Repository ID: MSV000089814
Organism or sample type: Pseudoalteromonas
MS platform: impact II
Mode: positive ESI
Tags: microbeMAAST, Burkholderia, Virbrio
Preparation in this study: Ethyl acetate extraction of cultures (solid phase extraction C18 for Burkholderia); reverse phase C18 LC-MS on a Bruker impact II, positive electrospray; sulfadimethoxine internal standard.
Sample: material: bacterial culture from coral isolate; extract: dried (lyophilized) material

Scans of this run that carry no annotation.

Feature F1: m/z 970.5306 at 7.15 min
top [>50%]: 970.530 | low [<5%]: 953.510; 897.516; 925.510; 954.511; 898.519; 952.519

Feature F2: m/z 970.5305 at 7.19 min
top [>50%]: 970.530 | low [<5%]: 953.507; 897.516; 954.505; 925.509

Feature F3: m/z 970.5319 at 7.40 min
top [>50%]: 970.530 | low [<5%]: 953.505; 897.512; 954.506; 925.509; 898.521; 968.514

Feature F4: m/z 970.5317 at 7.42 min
top [>50%]: 970.532 | low [<5%]: 953.509; 897.512; 954.511; 925.509; 898.523; 968.515

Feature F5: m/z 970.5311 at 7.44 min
top [>50%]: 970.530 | low [<5%]: 953.506; 897.515; 954.508; 925.509; 898.517

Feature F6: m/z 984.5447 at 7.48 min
top [>50%]: 984.545 | mid [5-20%]: 982.529 | low [<5%]: 967.521; 911.529

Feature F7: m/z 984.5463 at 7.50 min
top [>50%]: 984.545 | mid [5-20%]: 982.530 | low [<5%]: 967.518; 911.535

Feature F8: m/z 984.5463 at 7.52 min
top [>50%]: 984.545 | mid [5-20%]: 982.528 | low [<5%]: 911.530; 967.519

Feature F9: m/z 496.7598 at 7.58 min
top [>50%]: 496.759 | mid [5-20%]: 336.831; 494.776; 142.158; 86.096; 70.065 | low [<5%]: 112.087; 88.041

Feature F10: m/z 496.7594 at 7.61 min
top [>50%]: 496.759 | mid [5-20%]: 494.774; 336.833; 142.159; 86.097; 486.268; 337.166 | low [<5%]: 485.765; 112.086; 259.204

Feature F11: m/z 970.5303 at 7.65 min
top [>50%]: 970.530 | low [<5%]: 953.507; 897.514; 898.521; 954.508; 925.509; 926.510; 495.291; 112.087

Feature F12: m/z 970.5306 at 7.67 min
top [>50%]: 970.531 | low [<5%]: 953.505; 897.515; 925.511; 954.508; 898.518; 926.509; 495.292

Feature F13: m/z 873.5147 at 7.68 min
top [>50%]: 873.514 | mid [5-20%]: 245.088 | low [<5%]: 398.278; 346.136; 259.203; 328.126; 800.497; 615.321; 354.216; 112.086; 318.142; 441.213; 415.302; 399.279; 329.110

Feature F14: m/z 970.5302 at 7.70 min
top [>50%]: 970.531 | low [<5%]: 953.507; 897.518; 954.507; 898.520; 925.511; 926.511

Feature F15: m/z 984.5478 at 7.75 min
top [>50%]: 984.547 | mid [5-20%]: 982.532 | low [<5%]: 967.520; 911.531; 939.526; 912.533; 968.524

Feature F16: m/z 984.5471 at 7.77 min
top [>50%]: 984.545 | mid [5-20%]: 982.530 | low [<5%]: 967.524; 911.532; 968.525; 912.535; 939.524; 940.523

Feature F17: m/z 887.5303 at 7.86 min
top [>50%]: 887.530 | low [<5%]: 245.089; 412.292; 346.136; 273.217; 328.125; 885.513; 814.513; 615.323; 329.114; 815.518; 112.087; 870.501; 441.208; 413.294; 354.214

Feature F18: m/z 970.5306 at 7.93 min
top [>50%]: 970.531 | low [<5%]: 953.506; 897.514; 954.508; 898.518; 925.509; 926.511

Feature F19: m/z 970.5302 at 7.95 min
top [>50%]: 970.531 | low [<5%]: 953.506; 897.515; 954.508; 925.510; 898.520; 926.510

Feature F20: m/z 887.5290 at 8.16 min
top [>50%]: 887.529 | mid [5-20%]: 885.513 | low [<5%]: 245.088; 412.291; 346.135; 273.217; 814.513; 328.125; 615.320; 815.513; 318.141; 354.214; 441.210; 253.167

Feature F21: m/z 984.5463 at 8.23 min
top [>50%]: 984.547 | low [<5%]: 967.521; 911.530; 982.532; 968.523; 912.537; 939.524; 940.526

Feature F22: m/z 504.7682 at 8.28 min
top [>50%]: 504.768 | high [20-50%]: 341.837; 156.174; 502.785; 112.087; 86.096 | mid [5-20%]: 232.116; 70.065

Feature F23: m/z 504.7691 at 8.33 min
top [>50%]: 504.767; 341.836 | high [20-50%]: 502.783; 156.175; 86.096; 70.065; 88.038; 342.169

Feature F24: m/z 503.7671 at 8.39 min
top [>50%]: 503.767 | mid [5-20%]: 341.836; 156.175; 501.782; 493.275; 342.170; 112.087; 246.073; 88.039 | low [<5%]: 86.096

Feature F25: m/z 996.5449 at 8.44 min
top [>50%]: 996.545 | low [<5%]: 984.543; 985.544; 979.522; 923.531

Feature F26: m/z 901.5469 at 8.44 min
top [>50%]: 901.546 | mid [5-20%]: 899.529 | low [<5%]: 426.307; 328.124; 245.088; 287.234; 346.135; 112.087

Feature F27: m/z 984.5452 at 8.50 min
top [>50%]: 984.549 | low [<5%]: 967.523; 911.532; 968.526; 939.527; 912.536; 940.526; 966.537; 950.501

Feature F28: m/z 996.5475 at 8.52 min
top [>50%]: 996.545 | low [<5%]: 984.547; 923.530; 979.520; 985.549

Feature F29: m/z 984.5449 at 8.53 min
top [>50%]: 984.549 | low [<5%]: 967.523; 911.532; 968.526; 912.536; 939.528; 940.528; 950.500; 966.537; 949.513

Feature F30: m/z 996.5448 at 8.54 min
top [>50%]: 996.546 | low [<5%]: 984.550; 981.540; 979.517; 985.553
